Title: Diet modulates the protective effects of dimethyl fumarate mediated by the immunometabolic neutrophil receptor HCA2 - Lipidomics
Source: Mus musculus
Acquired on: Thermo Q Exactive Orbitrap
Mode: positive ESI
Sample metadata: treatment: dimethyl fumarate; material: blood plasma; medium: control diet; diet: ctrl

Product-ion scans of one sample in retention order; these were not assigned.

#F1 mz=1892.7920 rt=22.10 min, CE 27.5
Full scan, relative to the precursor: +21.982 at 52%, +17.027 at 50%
133.9124 [0.05] 147.1169 [0.11] 161.1324 [0.09] 167.3076 [0.05] 187.0382 [0.06] 219.2088 [0.07] 247.0819 [0.06] 273.2558 [0.07] 369.3525 [1.00] 370.3569 [0.16] 656.6066 [0.11] 758.5614 [0.08]

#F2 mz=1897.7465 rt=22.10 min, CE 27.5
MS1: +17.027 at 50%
165.7395 [0.21] 181.6984 [0.23] 223.6003 [0.27] 279.2306 [0.86] 313.4080 [0.31] 369.3540 [0.34] 647.5817 [1.00] 648.5815 [0.39] 713.4197 [0.35] 1418.5443 [0.45]

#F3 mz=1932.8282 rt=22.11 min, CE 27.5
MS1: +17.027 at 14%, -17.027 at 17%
133.1008 [0.05] 135.1170 [0.05] 147.1170 [0.06] 149.1323 [0.05] 161.1322 [0.11] 175.1478 [0.07] 189.1655 [0.07] 203.1789 [0.06] 217.1957 [0.06] 243.2119 [0.07] 257.2265 [0.06] 299.6964 [0.05] 369.3525 [1.00] 370.3552 [0.24] 383.3692 [0.14] 398.8600 [0.05] 425.6613 [0.05] 459.0158 [0.05]

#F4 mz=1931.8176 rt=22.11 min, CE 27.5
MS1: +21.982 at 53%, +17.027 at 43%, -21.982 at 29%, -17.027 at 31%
141.3367 [0.07] 147.1171 [0.10] 149.1326 [0.08] 161.1328 [0.14] 175.1488 [0.09] 192.7945 [0.08] 324.4258 [0.09] 369.3523 [1.00] 370.3608 [0.15] 614.1160 [0.12] 614.5777 [0.12] 672.8127 [0.12] 680.6323 [0.20] 918.2695 [0.13] 1018.9859 [0.14] 1137.3787 [0.15]

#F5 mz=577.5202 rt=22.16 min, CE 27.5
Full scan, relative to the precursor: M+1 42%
57.0704 [0.68] 67.0545 [0.37] 69.0702 [0.48] 71.0859 [0.55] 81.0702 [0.64] 83.0858 [0.64] 85.1016 [0.45] 91.9540 [0.22] 93.0372 [0.20] 95.0859 [1.00] 97.1016 [0.39] 109.1015 [0.56] 111.1178 [0.21] 121.1022 [0.38] 123.1177 [0.21] 135.1180 [0.18] 239.2375 [0.19] 577.5146 [0.78]

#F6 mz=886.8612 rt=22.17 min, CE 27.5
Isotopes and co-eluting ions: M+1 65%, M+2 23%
69.0703 [0.94] 71.0859 [0.51] 74.0962 [0.31] 81.0703 [0.51] 83.0859 [1.00] 85.1018 [0.43] 91.9500 [0.66] 93.0374 [0.44] 95.0865 [0.38] 97.1015 [0.83] 109.1013 [0.35] 111.1173 [0.51] 252.1966 [0.34] 266.2703 [0.32] 304.7190 [0.33] 589.5984 [0.52] 705.3517 [0.34] 830.4001 [0.38]

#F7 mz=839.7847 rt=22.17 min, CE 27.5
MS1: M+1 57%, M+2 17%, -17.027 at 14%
91.9492 [0.59] 91.9555 [0.25] 120.8499 [0.10] 268.8087 [0.17] 278.2066 [0.12] 329.3542 [0.12] 334.2079 [0.12] 338.0157 [0.12] 419.6714 [0.11] 678.5952 [0.13] 745.9558 [0.16] 790.1336 [0.12] 839.7894 [1.00]

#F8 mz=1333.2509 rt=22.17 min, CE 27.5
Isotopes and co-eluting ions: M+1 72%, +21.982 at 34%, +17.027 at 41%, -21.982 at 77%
369.3513 [1.00] 482.1711 [0.40] 680.6353 [0.77] 875.9299 [0.42]

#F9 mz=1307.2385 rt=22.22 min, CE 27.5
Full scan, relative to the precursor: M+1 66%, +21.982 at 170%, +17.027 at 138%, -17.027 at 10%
91.9517 [1.00] 154.0153 [0.20] 369.3520 [0.54] 742.1047 [0.22]

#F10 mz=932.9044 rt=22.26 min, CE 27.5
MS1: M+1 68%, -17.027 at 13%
69.0702 [0.44] 71.0858 [0.98] 79.0674 [0.36] 81.0701 [0.74] 83.0859 [0.53] 85.1013 [0.77] 91.9487 [0.74] 91.9544 [1.00] 95.0858 [0.69] 97.1012 [0.71] 149.1338 [0.52]

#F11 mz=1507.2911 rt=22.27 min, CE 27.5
104.5957 [0.84] 119.3394 [0.76] 135.4825 [0.81] 145.5232 [0.89] 217.7739 [0.76] 231.8968 [0.81] 243.2954 [1.00] 347.5068 [0.83] 365.5411 [0.92] 403.0468 [0.77] 450.9170 [0.87] 1215.8477 [0.88] 1325.4891 [0.91]

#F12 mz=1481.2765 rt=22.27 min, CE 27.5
151.8475 [0.68] 460.7943 [0.77] 574.8615 [0.86] 1265.3347 [1.00]

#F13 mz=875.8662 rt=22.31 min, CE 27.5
67.0543 [0.33] 69.0703 [0.63] 71.0858 [0.94] 81.0703 [0.51] 83.0858 [0.80] 91.9491 [1.00] 91.9552 [0.61] 95.0859 [0.62] 97.1016 [0.61] 109.1017 [0.57] 111.1170 [0.35] 160.1403 [0.29] 172.1481 [0.29] 186.9207 [0.34] 230.8254 [0.30] 576.5074 [0.70] 577.5239 [0.42] 615.1761 [0.34]

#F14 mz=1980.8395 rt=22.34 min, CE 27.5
147.1166 [0.04] 258.6618 [0.03] 282.3433 [0.03] 301.7246 [0.03] 303.6300 [0.03] 307.2611 [0.37] 308.2650 [0.05] 358.2314 [0.03] 369.3521 [0.19] 370.3566 [0.06] 606.7628 [0.03] 674.6030 [0.04] 675.6083 [1.00] 676.6080 [0.26] 716.6287 [0.07] 1027.1511 [0.04] 1221.6271 [0.04] 1577.9152 [0.04]

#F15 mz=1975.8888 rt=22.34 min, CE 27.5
147.1174 [0.11] 149.1324 [0.05] 161.1331 [0.10] 163.1478 [0.02] 175.1484 [0.05] 189.1636 [0.03] 215.1803 [0.05] 219.2113 [0.03] 229.1952 [0.03] 233.2268 [0.03] 243.2111 [0.05] 257.2270 [0.03] 259.2421 [0.05] 273.2590 [0.02] 287.2745 [0.04] 369.3526 [1.00] 370.3557 [0.15] 671.5793 [0.03]

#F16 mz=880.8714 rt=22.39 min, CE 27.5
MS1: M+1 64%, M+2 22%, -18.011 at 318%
71.0859 [0.60] 91.9476 [0.56] 91.9539 [1.00] 268.0120 [0.30] 315.3894 [0.31] 328.8488 [0.29] 376.9806 [0.41] 452.7395 [0.29] 517.8978 [0.28] 594.9442 [0.30]

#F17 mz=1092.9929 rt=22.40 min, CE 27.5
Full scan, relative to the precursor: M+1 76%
88.9677 [0.29] 91.9477 [0.55] 91.9538 [1.00] 93.0900 [0.31] 95.0857 [0.51] 142.9550 [0.42] 542.4171 [0.38] 597.5023 [0.40] 618.9672 [0.40] 880.2668 [0.43]

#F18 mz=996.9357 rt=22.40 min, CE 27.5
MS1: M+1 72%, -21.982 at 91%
71.0857 [0.61] 85.1014 [0.74] 91.9489 [1.00] 91.9551 [0.72] 95.8817 [0.34] 477.3002 [0.34] 614.8702 [0.42]

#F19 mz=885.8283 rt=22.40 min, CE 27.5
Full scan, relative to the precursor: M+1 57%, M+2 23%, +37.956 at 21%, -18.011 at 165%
91.9500 [0.59] 105.0654 [0.28] 126.0933 [0.25] 381.0640 [0.33] 599.3566 [0.29] 607.3889 [0.27] 885.8294 [1.00]

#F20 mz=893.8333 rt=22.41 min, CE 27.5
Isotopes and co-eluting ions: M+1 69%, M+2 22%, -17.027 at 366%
91.9509 [0.66] 153.8828 [0.15] 352.7090 [0.16] 893.8335 [1.00]

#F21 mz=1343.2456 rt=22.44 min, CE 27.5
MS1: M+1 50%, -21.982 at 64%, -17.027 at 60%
121.3176 [0.62] 125.1759 [0.64] 153.7905 [0.64] 171.4673 [0.70] 369.3534 [1.00] 426.3223 [0.72] 1187.3932 [0.76]

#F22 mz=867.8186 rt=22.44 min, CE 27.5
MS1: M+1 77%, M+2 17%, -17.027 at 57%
70.0666 [0.20] 91.9536 [0.65] 260.1249 [0.23] 260.1531 [0.24] 434.2756 [0.24] 867.8209 [1.00]

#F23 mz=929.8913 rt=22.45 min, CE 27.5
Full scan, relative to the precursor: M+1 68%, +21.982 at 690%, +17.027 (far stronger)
71.0857 [0.84] 83.0859 [0.49] 84.0129 [0.28] 85.1012 [0.73] 87.1000 [0.27] 91.9515 [0.90] 95.0860 [0.48] 97.1017 [0.42] 601.4754 [0.40] 632.5334 [0.35] 862.3154 [0.36] 929.8952 [1.00]

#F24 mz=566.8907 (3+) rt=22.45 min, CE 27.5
136.1343 [0.27] 139.5542 [0.27] 152.8496 [0.29] 226.9517 [1.00] 231.9371 [0.33] 318.0464 [0.41] 325.6193 [0.40] 505.8871 [0.51] 509.1760 [0.48] 834.4702 [0.52]

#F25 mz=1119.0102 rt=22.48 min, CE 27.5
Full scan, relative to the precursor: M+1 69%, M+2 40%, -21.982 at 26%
91.0320 [0.32] 91.9514 [1.00] 131.9311 [0.31] 481.6537 [0.42] 966.7069 [0.44]

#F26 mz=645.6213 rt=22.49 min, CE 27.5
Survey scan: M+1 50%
57.0340 [0.36] 57.0704 [0.85] 71.0858 [1.00] 85.1014 [0.56] 91.9539 [0.26] 99.1176 [0.30] 251.2336 [0.25] 491.4120 [0.26] 545.3627 [0.27]

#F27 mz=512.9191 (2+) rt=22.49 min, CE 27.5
74.7048 [0.40] 91.9508 [1.00] 132.7337 [0.47] 304.1350 [0.53] 449.1621 [0.46] 475.1434 [0.56] 584.2148 [0.55] 635.9298 [0.51] 871.3166 [0.62]

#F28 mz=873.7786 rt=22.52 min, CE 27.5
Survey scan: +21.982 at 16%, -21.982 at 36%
90.0246 [0.20] 91.9512 [1.00] 95.0858 [0.19] 131.1200 [0.20] 179.0322 [0.20] 193.9001 [0.20] 252.7860 [0.22] 505.3401 [0.24] 573.4878 [0.26]

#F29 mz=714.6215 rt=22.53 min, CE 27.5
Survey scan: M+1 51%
70.0613 [0.21] 91.9504 [1.00] 116.9498 [0.22] 162.1781 [0.24] 166.0726 [0.23] 218.9280 [0.25] 637.9456 [0.24]

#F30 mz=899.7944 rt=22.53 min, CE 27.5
71.0858 [0.61] 85.1018 [0.76] 91.9510 [1.00] 99.9827 [0.52] 123.1181 [0.45] 195.8578 [0.49] 207.1974 [0.42] 271.1089 [0.45] 390.8362 [0.53] 505.1685 [0.46] 862.8529 [0.49]

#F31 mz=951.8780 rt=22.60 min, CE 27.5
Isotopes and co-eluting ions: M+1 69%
68.0353 [0.07] 91.9531 [0.31] 142.1869 [0.07] 226.9521 [0.12] 381.7410 [0.08] 951.8753 [1.00]

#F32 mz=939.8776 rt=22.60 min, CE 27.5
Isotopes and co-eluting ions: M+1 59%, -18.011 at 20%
90.0629 [0.12] 91.9508 [0.63] 212.8768 [0.12] 284.0711 [0.15] 342.1993 [0.14] 545.1091 [0.12] 574.3798 [0.13] 807.3461 [0.16] 939.8701 [1.00]

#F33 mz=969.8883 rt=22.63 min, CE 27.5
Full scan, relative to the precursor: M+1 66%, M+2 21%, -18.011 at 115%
91.9503 [1.00] 188.0368 [0.28] 209.2151 [0.28] 270.1146 [0.36] 628.5521 [0.38] 764.2979 [0.34]

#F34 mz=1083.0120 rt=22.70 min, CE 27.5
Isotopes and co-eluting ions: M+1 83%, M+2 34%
81.0702 [0.51] 91.9488 [1.00] 95.0856 [0.71] 167.8304 [0.66] 184.0739 [0.81] 211.9519 [0.49] 226.9522 [0.57] 343.2908 [0.56] 464.1078 [0.50] 506.7332 [0.58] 527.7385 [0.55] 625.2067 [0.59]

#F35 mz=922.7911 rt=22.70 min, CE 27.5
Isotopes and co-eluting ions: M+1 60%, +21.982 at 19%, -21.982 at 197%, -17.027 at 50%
67.0895 [0.30] 91.9486 [1.00] 91.9547 [0.91] 169.8720 [0.35] 213.1351 [0.37] 272.8115 [0.37] 312.3358 [0.36] 632.1758 [0.35]

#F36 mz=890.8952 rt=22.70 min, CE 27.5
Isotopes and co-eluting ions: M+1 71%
71.0862 [0.34] 74.9104 [0.36] 83.0855 [0.41] 91.9476 [0.34] 91.9527 [1.00] 111.1179 [0.46] 292.3298 [0.46]

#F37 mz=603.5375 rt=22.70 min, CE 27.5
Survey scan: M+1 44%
65.0352 [0.31] 79.0500 [0.26] 81.0704 [0.40] 81.9546 [0.33] 91.9516 [1.00] 95.0862 [0.39] 97.1017 [0.29] 582.9857 [0.38]

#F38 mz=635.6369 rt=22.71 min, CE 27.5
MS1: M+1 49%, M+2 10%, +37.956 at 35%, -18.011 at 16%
57.0340 [0.37] 57.0702 [0.35] 71.0859 [1.00] 85.1016 [0.39] 91.9527 [0.94] 177.9086 [0.30] 616.6078 [0.39]

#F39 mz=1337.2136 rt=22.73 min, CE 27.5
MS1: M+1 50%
144.1895 [1.00] 277.2637 [0.91] 379.3191 [0.98] 400.5354 [0.97]

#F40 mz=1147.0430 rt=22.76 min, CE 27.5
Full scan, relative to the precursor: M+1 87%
81.0702 [0.67] 91.9537 [1.00] 95.0856 [0.77] 105.0705 [0.55] 137.9960 [0.56] 145.1034 [0.51] 174.0186 [0.53] 311.0246 [0.57] 697.0930 [0.63] 1002.2273 [0.74]

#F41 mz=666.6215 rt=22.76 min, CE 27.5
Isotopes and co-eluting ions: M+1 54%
53.0096 [0.29] 73.0165 [0.28] 91.9503 [1.00] 102.1309 [0.34] 105.9500 [0.31] 169.0975 [0.29] 485.3742 [0.37]

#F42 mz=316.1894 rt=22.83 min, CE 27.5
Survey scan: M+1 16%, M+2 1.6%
56.8893 [0.02] 63.9414 [0.03] 91.9536 [0.12] 260.1263 [0.04] 316.1895 [1.00]

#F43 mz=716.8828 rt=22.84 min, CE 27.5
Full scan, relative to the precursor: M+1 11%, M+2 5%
66.9146 [0.22] 75.0287 [0.24] 91.9525 [1.00] 226.9537 [0.37] 240.9682 [0.75] 302.1355 [0.28] 339.7069 [0.31]

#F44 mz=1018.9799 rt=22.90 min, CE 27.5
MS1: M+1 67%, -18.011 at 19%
85.1017 [0.72] 91.9514 [1.00] 109.1018 [0.65] 184.7793 [0.56] 186.2296 [0.55] 202.2219 [0.68] 240.9669 [0.64] 283.1045 [0.63] 633.5837 [0.73] 702.0403 [0.57] 719.8766 [0.60] 812.6379 [0.62] 922.1735 [0.67]

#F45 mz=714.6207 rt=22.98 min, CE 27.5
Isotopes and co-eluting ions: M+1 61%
78.9712 [0.18] 82.8956 [0.21] 91.9527 [1.00] 331.6605 [0.22]

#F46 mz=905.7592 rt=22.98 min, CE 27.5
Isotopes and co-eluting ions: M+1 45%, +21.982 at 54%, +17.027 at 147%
91.9482 [1.00] 91.9538 [0.98] 331.1854 [0.53] 378.1687 [0.60]

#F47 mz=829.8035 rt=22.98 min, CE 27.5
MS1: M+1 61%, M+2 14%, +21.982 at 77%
91.9490 [1.00] 91.9553 [0.71] 108.9324 [0.33] 224.7661 [0.33] 236.9314 [0.37] 523.4716 [0.45] 570.5451 [0.81]

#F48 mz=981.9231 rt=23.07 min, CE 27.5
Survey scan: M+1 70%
71.0860 [0.08] 74.0755 [0.07] 91.9501 [0.27] 226.9526 [0.09] 321.9967 [0.10] 328.3760 [0.10] 981.9212 [1.00]

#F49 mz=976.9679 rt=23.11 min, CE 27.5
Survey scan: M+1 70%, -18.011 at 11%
71.0859 [0.63] 78.9342 [0.26] 85.1013 [0.50] 91.9500 [1.00] 91.9555 [0.48] 98.9026 [0.29] 198.8998 [0.29] 217.7738 [0.31] 667.1349 [0.34] 677.6874 [0.43]

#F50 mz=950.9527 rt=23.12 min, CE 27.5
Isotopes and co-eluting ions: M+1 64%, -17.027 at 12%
71.0860 [0.71] 85.1014 [0.74] 86.9274 [0.27] 91.9488 [1.00] 91.9550 [0.53] 121.8953 [0.28] 131.8920 [0.27] 344.2289 [0.27] 598.9417 [0.32] 914.2164 [0.36] 933.4504 [0.30]

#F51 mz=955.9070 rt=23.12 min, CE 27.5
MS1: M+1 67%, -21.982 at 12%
71.0860 [0.10] 91.9491 [0.18] 91.9540 [0.13] 160.1824 [0.09] 221.8640 [0.09] 252.9982 [0.09] 322.0877 [0.08] 334.8708 [0.08] 791.5886 [0.11] 842.5851 [0.10] 955.9095 [1.00]

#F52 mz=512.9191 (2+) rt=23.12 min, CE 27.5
78.6230 [0.33] 91.9513 [1.00] 93.9400 [0.31] 115.7815 [0.37] 132.0473 [0.31] 149.3512 [0.34] 152.8566 [0.35] 183.4824 [0.38] 203.2633 [0.35] 243.1826 [0.35] 246.4008 [0.36] 472.1283 [0.33] 472.3982 [0.40]

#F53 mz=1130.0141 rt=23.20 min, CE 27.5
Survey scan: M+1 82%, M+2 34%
91.9522 [1.00] 102.1019 [0.17] 151.0518 [0.16] 1114.3379 [0.18] 1130.0026 [0.91]

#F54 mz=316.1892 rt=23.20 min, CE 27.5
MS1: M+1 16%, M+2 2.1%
52.9330 [0.02] 173.1314 [0.02] 226.9134 [0.03] 256.2637 [0.04] 260.1264 [0.04] 316.1893 [1.00]

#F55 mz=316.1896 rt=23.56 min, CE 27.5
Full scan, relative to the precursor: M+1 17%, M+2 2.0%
91.9529 [0.03] 192.1141 [0.03] 200.9760 [0.03] 244.1451 [0.03] 260.1270 [0.04] 316.1894 [1.00]

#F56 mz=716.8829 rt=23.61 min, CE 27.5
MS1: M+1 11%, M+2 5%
70.0813 [0.30] 88.9899 [0.28] 91.9480 [0.53] 91.9533 [1.00] 98.9411 [0.33] 226.9530 [0.98] 240.9684 [0.72] 298.1213 [0.34] 357.0792 [0.42] 682.9077 [0.34]

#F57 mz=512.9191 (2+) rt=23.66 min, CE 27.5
88.9976 [0.33] 91.9496 [1.00] 91.9549 [0.32] 190.0854 [0.39] 226.9502 [0.35] 366.4252 [0.34] 374.2601 [0.35] 510.3492 [0.35]

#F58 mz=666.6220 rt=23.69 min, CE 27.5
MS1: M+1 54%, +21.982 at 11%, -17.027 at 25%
52.0528 [0.39] 81.0070 [0.46] 91.9536 [1.00] 92.9399 [0.45] 141.0432 [0.51] 196.9976 [0.42] 303.2014 [0.45]

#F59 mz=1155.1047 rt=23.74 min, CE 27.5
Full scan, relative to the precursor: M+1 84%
91.9529 [1.00] 109.1020 [0.33] 141.0388 [0.25] 326.1295 [0.32] 405.6846 [0.25] 603.5355 [0.59] 855.8075 [0.72]

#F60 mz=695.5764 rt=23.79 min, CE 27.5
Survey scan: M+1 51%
63.0032 [0.07] 91.9507 [0.44] 322.8366 [0.11] 327.2295 [1.00] 695.5727 [0.67]
